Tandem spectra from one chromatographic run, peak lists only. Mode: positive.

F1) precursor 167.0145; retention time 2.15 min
{84.960, 999}
{84.988, 188}
{105.037, 336}
{125.093, 262}
{125.897, 254}
{125.988, 459}
{136.858, 360}
{139.075, 287}
{143.994, 369}
{149.024, 909}
{150.027, 336}
{157.881, 311}
{162.004, 410}

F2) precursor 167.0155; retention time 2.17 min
{82.943, 242}
{84.961, 301}
{91.050, 295}
{121.080, 118}
{125.986, 999}
{144.002, 231}
{149.003, 231}
{149.028, 242}
{149.059, 247}
{150.022, 188}
{155.990, 338}
{162.009, 118}

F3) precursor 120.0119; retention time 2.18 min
{96.993, 315}
{115.006, 346}
{120.014, 999}

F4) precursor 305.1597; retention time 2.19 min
{113.067, 93}
{137.054, 71}
{139.075, 81}
{184.071, 93}
{189.015, 71}
{199.897, 68}
{219.122, 69}
{229.858, 73}
{243.205, 107}
{245.054, 76}
{249.106, 85}
{263.028, 69}
{263.890, 96}
{282.972, 74}
{285.181, 76}
{297.887, 83}
{303.111, 68}
{305.157, 999}

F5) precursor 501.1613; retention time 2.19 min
{149.057, 410}
{182.120, 356}
{207.063, 310}
{207.097, 341}
{220.156, 294}
{229.126, 302}
{269.059, 387}
{283.072, 364}
{287.159, 372}
{291.085, 364}
{314.035, 318}
{317.086, 395}
{328.050, 287}
{408.955, 418}
{444.846, 380}
{449.425, 310}
{480.065, 302}
{501.154, 999}

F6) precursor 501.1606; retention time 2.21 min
{145.046, 249}
{175.132, 206}
{207.060, 206}
{223.982, 314}
{328.103, 263}
{339.102, 211}
{351.095, 305}
{352.105, 249}
{386.076, 202}
{404.410, 267}
{405.691, 305}
{423.033, 211}
{426.004, 202}
{426.136, 225}
{427.134, 253}
{468.052, 225}
{482.848, 220}
{501.159, 999}

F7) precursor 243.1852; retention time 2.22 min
{86.103, 343}
{102.086, 699}
{123.117, 457}
{127.040, 271}
{162.004, 657}
{169.066, 528}
{170.964, 543}
{175.954, 671}
{183.060, 314}
{188.176, 899}
{189.023, 471}
{200.107, 628}
{203.027, 642}
{206.188, 457}
{220.877, 457}
{220.974, 999}
{221.013, 728}
{227.113, 671}

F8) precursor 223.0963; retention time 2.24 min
{90.126, 339}
{106.910, 500}
{113.031, 390}
{152.947, 440}
{172.860, 372}
{177.053, 390}
{183.984, 364}
{192.045, 381}
{198.961, 474}
{199.995, 406}
{204.068, 533}
{205.038, 423}
{205.118, 364}
{211.060, 144}
{212.202, 364}
{223.094, 999}

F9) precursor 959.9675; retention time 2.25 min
{189.121, 229}
{202.107, 280}
{333.050, 229}
{340.121, 216}
{364.047, 229}
{365.167, 223}
{403.151, 255}
{422.073, 229}
{457.110, 255}
{590.170, 325}
{609.169, 223}
{680.203, 248}
{684.177, 204}
{688.445, 325}
{701.189, 305}
{721.232, 305}
{750.216, 331}
{959.961, 999}

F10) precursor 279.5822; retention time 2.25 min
{84.043, 387}
{169.086, 299}
{185.079, 262}
{189.036, 299}
{193.077, 277}
{194.939, 277}
{196.076, 284}
{226.124, 321}
{245.047, 321}
{254.083, 262}
{256.989, 357}
{261.064, 335}
{261.118, 270}
{261.202, 430}
{268.069, 999}
{269.084, 350}
{270.924, 292}
{272.107, 335}

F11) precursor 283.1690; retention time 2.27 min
{89.060, 311}
{109.113, 355}
{133.086, 362}
{133.105, 282}
{174.091, 362}
{177.114, 275}
{194.085, 319}
{194.947, 304}
{195.128, 470}
{223.102, 434}
{231.005, 261}
{232.139, 369}
{239.155, 268}
{243.017, 319}
{263.141, 348}
{266.137, 282}
{276.945, 304}
{283.166, 999}

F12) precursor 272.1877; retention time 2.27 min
{105.057, 206}
{111.048, 206}
{114.091, 253}
{117.949, 249}
{123.121, 230}
{144.025, 206}
{159.126, 206}
{195.100, 216}
{212.133, 216}
{215.057, 272}
{229.209, 225}
{233.037, 206}
{234.132, 333}
{234.960, 216}
{237.117, 206}
{249.055, 281}
{260.136, 258}
{272.186, 999}

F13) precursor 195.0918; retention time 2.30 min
{113.938, 385}
{123.040, 146}
{135.056, 437}
{136.077, 999}
{137.078, 375}
{138.066, 500}
{139.070, 479}
{145.027, 323}
{151.042, 937}
{174.057, 624}
{177.051, 364}
{179.102, 531}
{187.029, 291}
{188.032, 551}

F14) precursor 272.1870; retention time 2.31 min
{98.059, 194}
{100.072, 103}
{115.042, 210}
{115.081, 103}
{123.117, 182}
{148.077, 59}
{156.963, 206}
{158.084, 210}
{159.068, 170}
{175.082, 174}
{195.117, 143}
{199.040, 206}
{207.017, 63}
{230.211, 123}
{237.142, 107}
{251.056, 178}
{272.186, 999}

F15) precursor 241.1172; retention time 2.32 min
{83.023, 307}
{132.105, 307}
{177.981, 187}
{181.086, 999}
{181.951, 60}
{194.249, 236}
{196.130, 285}
{201.178, 203}
{207.140, 187}
{211.876, 66}
{211.962, 55}
{224.912, 154}
{225.088, 192}
{225.148, 176}
{241.119, 263}

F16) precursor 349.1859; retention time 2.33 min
{144.070, 81}
{153.056, 125}
{154.055, 104}
{156.072, 59}
{170.058, 60}
{185.081, 375}
{185.110, 122}
{186.085, 66}
{209.085, 66}
{220.127, 85}
{239.088, 65}
{250.863, 59}
{289.103, 59}
{309.057, 73}
{311.169, 57}
{344.910, 62}
{347.330, 62}
{349.181, 999}

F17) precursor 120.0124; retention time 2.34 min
{78.985, 745}
{93.069, 434}
{102.022, 459}
{106.032, 508}
{120.011, 999}

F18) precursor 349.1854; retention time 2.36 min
{154.867, 78}
{170.047, 77}
{173.902, 69}
{184.819, 69}
{185.083, 483}
{186.084, 139}
{186.106, 71}
{224.000, 85}
{231.077, 75}
{237.105, 69}
{274.145, 75}
{275.157, 75}
{306.099, 71}
{311.124, 99}
{340.118, 78}
{346.293, 80}
{347.275, 71}
{349.184, 999}

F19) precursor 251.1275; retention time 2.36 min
{80.090, 706}
{104.077, 793}
{127.148, 741}
{135.058, 913}
{169.972, 638}
{172.108, 948}
{185.079, 844}
{192.068, 861}
{202.014, 655}
{205.882, 758}
{210.093, 965}
{211.094, 948}
{214.999, 103}
{215.136, 999}
{216.963, 569}
{231.044, 413}
{234.954, 896}
{246.048, 896}

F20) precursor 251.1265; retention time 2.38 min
{115.953, 217}
{178.084, 205}
{198.143, 303}
{203.070, 188}
{206.114, 228}
{209.071, 457}
{213.125, 234}
{229.065, 291}
{232.088, 160}
{234.941, 228}
{251.123, 999}

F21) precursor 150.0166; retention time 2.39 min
{122.018, 366}
{123.079, 473}
{132.008, 999}
{150.019, 170}

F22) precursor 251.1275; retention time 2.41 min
{94.989, 42}
{115.078, 326}
{171.118, 99}
{175.006, 92}
{188.217, 305}
{191.019, 42}
{192.070, 269}
{198.076, 156}
{198.930, 205}
{207.100, 262}
{210.087, 248}
{216.940, 340}
{226.942, 198}
{233.044, 227}
{234.918, 92}
{251.125, 999}

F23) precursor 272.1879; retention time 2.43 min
{85.027, 136}
{93.072, 167}
{115.036, 164}
{123.117, 219}
{140.142, 160}
{145.118, 146}
{161.122, 143}
{183.031, 188}
{192.205, 178}
{193.014, 136}
{212.058, 188}
{219.089, 143}
{223.108, 146}
{233.177, 153}
{244.942, 198}
{251.074, 202}
{259.085, 132}
{272.184, 999}

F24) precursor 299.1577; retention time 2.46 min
{95.924, 452}
{98.977, 470}
{162.090, 410}
{168.077, 410}
{170.162, 435}
{193.133, 435}
{203.069, 452}
{206.159, 589}
{215.907, 418}
{216.114, 470}
{241.137, 470}
{250.067, 410}
{259.071, 393}
{263.134, 435}
{268.067, 999}
{277.087, 410}
{283.142, 444}
{297.146, 401}

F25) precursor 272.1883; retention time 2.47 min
{116.073, 217}
{117.938, 245}
{123.119, 405}
{140.140, 314}
{140.986, 391}
{151.081, 328}
{165.030, 265}
{175.016, 356}
{187.073, 217}
{195.120, 328}
{199.096, 293}
{222.076, 328}
{225.040, 182}
{229.068, 280}
{229.125, 447}
{240.048, 370}
{260.091, 300}
{272.188, 999}

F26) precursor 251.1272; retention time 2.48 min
{84.045, 180}
{86.094, 132}
{106.050, 159}
{128.006, 142}
{134.948, 203}
{162.034, 129}
{188.029, 186}
{193.075, 274}
{194.038, 186}
{202.065, 173}
{204.080, 152}
{216.179, 180}
{216.931, 146}
{233.150, 159}
{234.951, 132}
{235.107, 152}
{241.082, 193}
{251.124, 999}

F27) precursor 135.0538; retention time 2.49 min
{81.925, 245}
{94.079, 167}
{104.937, 82}
{135.053, 999}

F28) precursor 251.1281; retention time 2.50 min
{82.082, 200}
{113.059, 254}
{125.104, 266}
{129.826, 188}
{134.122, 266}
{144.090, 248}
{159.081, 291}
{163.898, 242}
{173.062, 254}
{178.071, 145}
{181.048, 200}
{193.083, 272}
{215.116, 248}
{216.132, 303}
{242.737, 442}
{251.128, 999}

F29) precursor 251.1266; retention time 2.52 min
{85.101, 242}
{96.881, 26}
{145.106, 94}
{187.005, 170}
{189.039, 140}
{196.074, 123}
{197.083, 208}
{216.109, 179}
{216.925, 200}
{227.116, 162}
{233.098, 149}
{234.172, 77}
{234.735, 187}
{235.143, 106}
{235.934, 225}
{236.062, 208}
{251.124, 999}

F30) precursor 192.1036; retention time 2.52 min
{135.056, 158}
{135.934, 40}
{139.977, 134}
{152.947, 156}
{161.064, 107}
{162.960, 153}
{167.009, 70}
{167.978, 201}
{173.035, 145}
{174.966, 56}
{189.127, 126}
{192.104, 999}

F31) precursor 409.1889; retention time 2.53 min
{109.026, 245}
{223.111, 217}
{229.125, 212}
{252.071, 236}
{261.148, 236}
{295.103, 226}
{295.165, 193}
{310.142, 236}
{338.158, 203}
{349.167, 207}
{349.193, 207}
{365.091, 207}
{367.177, 250}
{389.743, 207}
{390.191, 240}
{391.162, 207}
{407.184, 631}
{409.191, 999}

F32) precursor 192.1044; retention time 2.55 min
{134.110, 213}
{135.057, 269}
{146.978, 192}
{167.987, 226}
{172.068, 235}
{192.104, 999}

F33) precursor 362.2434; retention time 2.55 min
{147.002, 60}
{155.102, 62}
{206.053, 68}
{222.075, 74}
{230.072, 76}
{235.085, 60}
{247.128, 68}
{249.074, 58}
{250.142, 76}
{272.071, 70}
{298.113, 62}
{301.060, 76}
{305.153, 66}
{307.112, 82}
{316.117, 70}
{316.924, 60}
{328.150, 71}
{362.241, 999}

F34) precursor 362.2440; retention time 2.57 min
{130.051, 111}
{208.087, 124}
{217.247, 108}
{233.083, 119}
{253.035, 124}
{274.893, 114}
{275.101, 132}
{285.782, 121}
{299.134, 142}
{302.055, 101}
{319.795, 90}
{336.671, 90}
{343.217, 116}
{345.424, 170}
{346.156, 116}
{347.656, 145}
{360.206, 108}
{362.242, 999}

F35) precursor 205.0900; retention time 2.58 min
{90.976, 322}
{122.987, 339}
{129.061, 330}
{163.936, 449}
{169.125, 305}
{174.075, 423}
{195.039, 144}
{195.882, 110}
{205.088, 999}

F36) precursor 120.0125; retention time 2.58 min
{96.993, 274}
{113.965, 359}
{120.009, 999}

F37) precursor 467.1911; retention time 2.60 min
{103.043, 160}
{162.042, 154}
{163.069, 145}
{192.136, 163}
{210.093, 173}
{285.066, 141}
{290.075, 151}
{333.043, 170}
{334.082, 138}
{352.068, 138}
{360.991, 135}
{375.077, 170}
{381.164, 170}
{390.250, 138}
{401.213, 157}
{449.171, 195}
{461.133, 179}
{467.190, 999}

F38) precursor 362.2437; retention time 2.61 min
{104.945, 60}
{120.064, 61}
{131.046, 68}
{155.033, 63}
{164.048, 51}
{175.045, 61}
{215.142, 58}
{223.985, 71}
{250.177, 56}
{269.120, 75}
{277.084, 77}
{294.068, 66}
{305.250, 62}
{306.033, 56}
{325.665, 50}
{344.397, 67}
{360.251, 57}
{362.240, 999}

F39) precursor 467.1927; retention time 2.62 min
{184.079, 159}
{195.078, 150}
{199.096, 120}
{267.124, 153}
{287.081, 165}
{314.846, 132}
{315.054, 132}
{323.272, 144}
{337.113, 132}
{353.136, 117}
{358.957, 135}
{413.419, 185}
{417.042, 168}
{434.188, 129}
{450.252, 123}
{465.190, 129}
{465.345, 141}
{467.189, 999}

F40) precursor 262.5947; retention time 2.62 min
{105.063, 221}
{119.085, 326}
{145.099, 326}
{150.025, 237}
{156.993, 284}
{172.129, 205}
{175.116, 237}
{182.061, 363}
{191.107, 205}
{218.084, 268}
{223.093, 247}
{237.954, 210}
{247.113, 363}
{251.083, 999}
{251.178, 252}
{252.115, 237}
{260.087, 326}
{261.045, 289}

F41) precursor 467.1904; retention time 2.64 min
{88.039, 95}
{241.094, 117}
{279.127, 90}
{287.130, 112}
{309.116, 90}
{313.087, 99}
{348.183, 104}
{358.181, 146}
{363.095, 106}
{369.153, 93}
{386.029, 99}
{421.129, 97}
{427.093, 90}
{428.088, 130}
{446.857, 93}
{449.227, 101}
{464.260, 95}
{467.187, 999}

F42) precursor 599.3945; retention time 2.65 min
{102.088, 434}
{207.063, 452}
{271.087, 495}
{293.060, 382}
{320.183, 443}
{323.655, 408}
{376.843, 417}
{400.098, 391}
{408.669, 417}
{410.186, 426}
{415.139, 443}
{416.209, 434}
{416.315, 374}
{489.184, 434}
{535.233, 400}
{582.907, 539}
{597.601, 608}
{599.395, 999}

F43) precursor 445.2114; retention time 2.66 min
{111.042, 404}
{173.135, 289}
{175.074, 497}
{187.110, 531}
{199.118, 294}
{200.113, 612}
{209.123, 289}
{223.135, 335}
{247.133, 370}
{265.142, 999}
{266.155, 370}
{277.091, 318}
{284.177, 294}
{295.188, 306}
{365.186, 329}
{386.151, 306}
{397.275, 289}
{421.926, 341}

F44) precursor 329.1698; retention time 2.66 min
{102.092, 375}
{115.100, 188}
{117.073, 207}
{120.086, 176}
{161.099, 168}
{173.062, 168}
{200.150, 207}
{212.751, 168}
{239.128, 172}
{241.079, 184}
{267.147, 203}
{267.924, 249}
{269.135, 999}
{270.141, 375}
{275.128, 222}
{309.141, 203}
{313.137, 256}
{329.169, 498}

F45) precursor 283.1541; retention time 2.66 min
{105.065, 384}
{129.091, 508}
{153.122, 366}
{158.021, 401}
{164.035, 455}
{177.111, 375}
{184.990, 366}
{219.039, 366}
{242.170, 624}
{245.219, 490}
{251.086, 731}
{265.148, 999}
{267.144, 419}
{268.090, 419}
{273.086, 357}
{280.714, 598}
{281.138, 392}
{283.156, 651}

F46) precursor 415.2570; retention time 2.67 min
{89.060, 473}
{107.052, 321}
{133.088, 532}
{177.116, 999}
{186.136, 269}
{202.106, 508}
{203.138, 280}
{219.847, 333}
{221.144, 292}
{274.811, 280}
{301.002, 275}
{336.153, 286}
{348.670, 374}
{371.231, 479}
{384.710, 280}
{396.284, 275}
{399.140, 409}
{415.258, 637}

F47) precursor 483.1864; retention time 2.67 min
{86.097, 271}
{168.092, 271}
{187.018, 271}
{213.189, 277}
{233.074, 352}
{254.121, 231}
{255.127, 289}
{298.237, 312}
{349.089, 225}
{371.067, 306}
{399.060, 271}
{435.121, 260}
{439.125, 237}
{465.139, 237}
{472.140, 225}
{480.308, 219}
{481.211, 364}
{483.184, 999}

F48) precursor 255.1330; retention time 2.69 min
{97.097, 163}
{141.107, 232}
{149.025, 310}
{184.087, 294}
{193.119, 178}
{194.895, 333}
{195.100, 999}
{196.116, 294}
{197.022, 325}
{210.913, 263}
{217.931, 372}
{218.248, 256}
{231.099, 403}
{237.942, 310}
{238.083, 387}
{252.308, 170}
{255.130, 937}

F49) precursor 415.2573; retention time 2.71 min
{131.074, 495}
{133.027, 476}
{133.085, 803}
{177.115, 999}
{178.113, 560}
{195.128, 495}
{204.108, 439}
{216.120, 476}
{235.140, 439}
{247.095, 495}
{279.124, 514}
{309.200, 532}
{314.091, 579}
{326.093, 588}
{348.703, 514}
{407.720, 541}
{408.709, 523}
{415.257, 812}

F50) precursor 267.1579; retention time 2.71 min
{95.048, 118}
{109.111, 98}
{115.040, 136}
{117.078, 69}
{136.073, 162}
{163.109, 107}
{186.043, 95}
{207.146, 153}
{213.116, 104}
{227.038, 136}
{228.013, 107}
{244.954, 107}
{245.110, 87}
{249.118, 115}
{249.143, 92}
{250.139, 136}
{250.177, 121}
{267.156, 999}

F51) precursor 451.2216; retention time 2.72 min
{104.103, 144}
{111.079, 129}
{149.066, 155}
{183.055, 120}
{195.017, 123}
{210.104, 138}
{281.134, 117}
{284.046, 126}
{299.148, 117}
{344.076, 114}
{378.191, 120}
{393.198, 117}
{420.689, 126}
{427.513, 220}
{428.694, 144}
{434.221, 138}
{448.235, 141}
{451.217, 999}

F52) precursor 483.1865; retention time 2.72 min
{137.067, 406}
{174.078, 284}
{191.106, 316}
{204.080, 284}
{238.160, 284}
{239.051, 277}
{267.111, 387}
{285.097, 264}
{315.126, 812}
{316.129, 303}
{366.651, 277}
{385.061, 290}
{395.101, 329}
{419.112, 419}
{421.175, 284}
{425.045, 277}
{481.159, 342}
{483.184, 999}

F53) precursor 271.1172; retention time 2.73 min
{86.967, 176}
{104.050, 169}
{133.034, 198}
{161.991, 151}
{177.090, 162}
{184.049, 151}
{198.098, 213}
{207.042, 206}
{212.110, 191}
{217.071, 158}
{225.112, 239}
{229.231, 162}
{240.033, 173}
{242.867, 151}
{249.055, 187}
{251.071, 202}
{269.234, 162}
{271.117, 999}

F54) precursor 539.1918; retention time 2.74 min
{166.025, 307}
{175.035, 307}
{181.061, 294}
{249.162, 327}
{251.132, 313}
{284.167, 294}
{305.101, 333}
{319.930, 300}
{323.007, 294}
{367.207, 346}
{393.154, 300}
{453.215, 294}
{455.092, 392}
{498.504, 685}
{507.499, 392}
{509.749, 313}
{510.014, 300}
{539.187, 999}

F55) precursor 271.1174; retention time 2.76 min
{138.040, 363}
{153.864, 312}
{158.960, 267}
{195.034, 185}
{195.078, 255}
{210.116, 255}
{211.103, 261}
{211.204, 191}
{219.104, 299}
{228.088, 344}
{229.014, 255}
{231.056, 229}
{244.755, 312}
{247.024, 395}
{254.258, 229}
{255.118, 280}
{265.035, 274}
{271.115, 999}

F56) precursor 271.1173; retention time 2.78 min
{169.975, 216}
{174.007, 211}
{175.108, 256}
{177.077, 186}
{193.069, 311}
{198.997, 196}
{213.049, 236}
{224.089, 271}
{231.054, 291}
{233.031, 186}
{233.092, 336}
{234.107, 186}
{238.144, 271}
{249.030, 196}
{249.058, 241}
{253.111, 226}
{265.035, 181}
{271.114, 999}

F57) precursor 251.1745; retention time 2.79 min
{104.048, 387}
{110.075, 335}
{157.087, 408}
{159.078, 321}
{191.110, 314}
{193.074, 335}
{194.115, 292}
{204.182, 277}
{232.073, 357}
{232.106, 131}
{233.080, 445}
{234.936, 226}
{241.085, 408}
{243.124, 438}
{251.172, 999}

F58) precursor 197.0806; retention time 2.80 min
{137.102, 121}
{144.109, 91}
{153.090, 121}
{155.070, 89}
{156.826, 115}
{156.963, 115}
{157.999, 83}
{170.022, 110}
{174.974, 175}
{176.017, 91}
{179.113, 172}
{188.026, 115}
{193.794, 105}
{193.985, 107}
{197.080, 999}

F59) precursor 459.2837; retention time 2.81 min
{88.037, 270}
{89.060, 569}
{133.087, 579}
{134.089, 285}
{177.110, 840}
{196.099, 261}
{199.177, 299}
{262.187, 261}
{285.123, 246}
{301.164, 275}
{332.035, 285}
{354.163, 236}
{362.099, 241}
{375.216, 270}
{412.170, 256}
{439.667, 246}
{447.698, 319}
{459.284, 999}

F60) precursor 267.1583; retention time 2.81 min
{91.052, 97}
{131.083, 107}
{143.089, 97}
{159.081, 153}
{166.085, 101}
{171.084, 107}
{175.074, 111}
{176.083, 101}
{186.068, 97}
{199.090, 103}
{200.096, 101}
{204.100, 115}
{231.099, 157}
{237.115, 123}
{249.113, 999}
{250.029, 101}
{250.120, 252}
{267.156, 660}

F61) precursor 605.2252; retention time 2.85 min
{230.096, 56}
{281.144, 67}
{309.176, 72}
{311.053, 56}
{353.652, 75}
{364.166, 59}
{365.197, 56}
{391.838, 62}
{415.135, 62}
{437.127, 56}
{444.086, 68}
{445.193, 59}
{500.612, 87}
{527.198, 69}
{532.155, 56}
{542.699, 59}
{579.665, 74}
{605.217, 999}

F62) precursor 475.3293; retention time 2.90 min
{95.046, 27}
{158.096, 29}
{181.045, 29}
{225.082, 31}
{231.111, 26}
{238.172, 27}
{271.134, 31}
{279.147, 29}
{300.060, 26}
{301.133, 32}
{307.102, 29}
{372.105, 31}
{398.723, 38}
{425.090, 32}
{457.316, 36}
{460.220, 28}
{469.727, 31}
{475.325, 999}

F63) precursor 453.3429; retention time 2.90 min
{114.090, 258}
{136.059, 139}
{167.062, 128}
{181.049, 165}
{209.168, 131}
{226.191, 159}
{228.163, 139}
{230.171, 173}
{322.249, 338}
{331.100, 131}
{339.269, 196}
{340.266, 204}
{343.080, 148}
{394.086, 139}
{435.337, 443}
{437.345, 167}
{451.250, 284}
{453.344, 999}

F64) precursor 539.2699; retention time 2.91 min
{137.063, 187}
{163.079, 141}
{219.088, 184}
{238.080, 193}
{239.140, 144}
{267.157, 169}
{283.142, 156}
{316.011, 175}
{349.078, 178}
{395.484, 150}
{481.262, 430}
{491.296, 180}
{498.496, 202}
{507.480, 153}
{510.000, 190}
{532.256, 208}
{536.172, 205}
{539.271, 999}

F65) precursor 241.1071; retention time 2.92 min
{85.102, 138}
{114.948, 132}
{115.865, 97}
{127.036, 113}
{127.828, 61}
{146.102, 141}
{152.080, 124}
{159.116, 113}
{179.109, 146}
{181.080, 72}
{194.939, 88}
{210.214, 155}
{223.176, 157}
{224.086, 113}
{232.843, 110}
{241.105, 999}

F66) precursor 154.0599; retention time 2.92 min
{103.000, 28}
{111.934, 229}
{121.047, 173}
{122.033, 177}
{130.012, 126}
{134.943, 224}
{141.061, 196}
{142.053, 243}
{151.037, 149}
{154.060, 999}

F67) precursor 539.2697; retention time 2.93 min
{181.047, 389}
{247.163, 253}
{283.155, 221}
{345.102, 235}
{384.117, 258}
{393.367, 235}
{442.490, 280}
{443.051, 258}
{444.082, 280}
{481.251, 244}
{482.263, 230}
{498.506, 276}
{510.495, 230}
{510.985, 221}
{518.996, 230}
{521.205, 276}
{529.309, 253}
{539.266, 999}

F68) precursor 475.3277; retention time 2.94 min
{132.107, 41}
{163.043, 57}
{181.008, 45}
{191.030, 53}
{211.115, 40}
{236.053, 49}
{261.125, 44}
{263.031, 46}
{279.141, 46}
{297.149, 72}
{299.158, 46}
{315.128, 42}
{343.096, 41}
{382.155, 47}
{390.132, 40}
{457.306, 62}
{473.172, 65}
{475.326, 999}

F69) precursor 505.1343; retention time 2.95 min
{88.978, 119}
{101.060, 79}
{125.055, 77}
{199.059, 92}
{252.125, 87}
{280.085, 113}
{286.997, 82}
{311.127, 74}
{320.963, 79}
{365.076, 106}
{380.675, 79}
{382.268, 79}
{386.123, 76}
{394.184, 81}
{489.281, 79}
{502.140, 81}
{503.134, 87}
{505.128, 999}

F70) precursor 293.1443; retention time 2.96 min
{119.981, 188}
{161.061, 287}
{179.073, 270}
{182.050, 243}
{182.079, 281}
{194.093, 248}
{201.000, 309}
{202.116, 248}
{205.004, 204}
{217.118, 193}
{221.078, 276}
{233.065, 348}
{252.017, 193}
{268.296, 199}
{271.137, 243}
{280.101, 260}
{291.126, 320}
{293.143, 999}

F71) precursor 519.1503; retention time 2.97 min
{111.075, 337}
{134.927, 305}
{176.044, 331}
{195.073, 324}
{212.035, 324}
{233.076, 337}
{271.141, 383}
{275.088, 318}
{275.128, 298}
{335.173, 305}
{368.157, 292}
{418.880, 285}
{432.114, 285}
{492.882, 292}
{505.153, 285}
{507.505, 487}
{516.155, 337}
{519.148, 999}

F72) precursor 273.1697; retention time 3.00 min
{89.057, 206}
{154.128, 152}
{175.071, 107}
{175.153, 246}
{181.053, 161}
{198.928, 188}
{201.006, 125}
{214.160, 148}
{220.056, 251}
{220.759, 233}
{244.065, 157}
{249.040, 202}
{252.090, 197}
{259.050, 76}
{262.061, 242}
{263.073, 220}
{269.104, 260}
{273.169, 999}

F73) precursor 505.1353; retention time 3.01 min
{133.048, 148}
{162.028, 204}
{182.055, 137}
{191.139, 171}
{191.164, 148}
{199.132, 157}
{209.155, 327}
{239.999, 134}
{291.037, 162}
{292.131, 154}
{300.160, 137}
{343.154, 131}
{371.198, 137}
{379.198, 131}
{474.048, 160}
{478.109, 134}
{502.305, 143}
{505.130, 999}

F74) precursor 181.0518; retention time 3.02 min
{93.028, 116}
{130.964, 239}
{135.079, 80}
{138.028, 288}
{141.958, 196}
{142.039, 239}
{143.879, 74}
{169.055, 313}
{181.051, 999}

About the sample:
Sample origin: Homo sapiens
Mass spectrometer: maXis
Extract: ethanol-water (1:1)
Material: mobile phone surface swab
Method: C18 reverse phase, ESI positive, maXis
Dataset: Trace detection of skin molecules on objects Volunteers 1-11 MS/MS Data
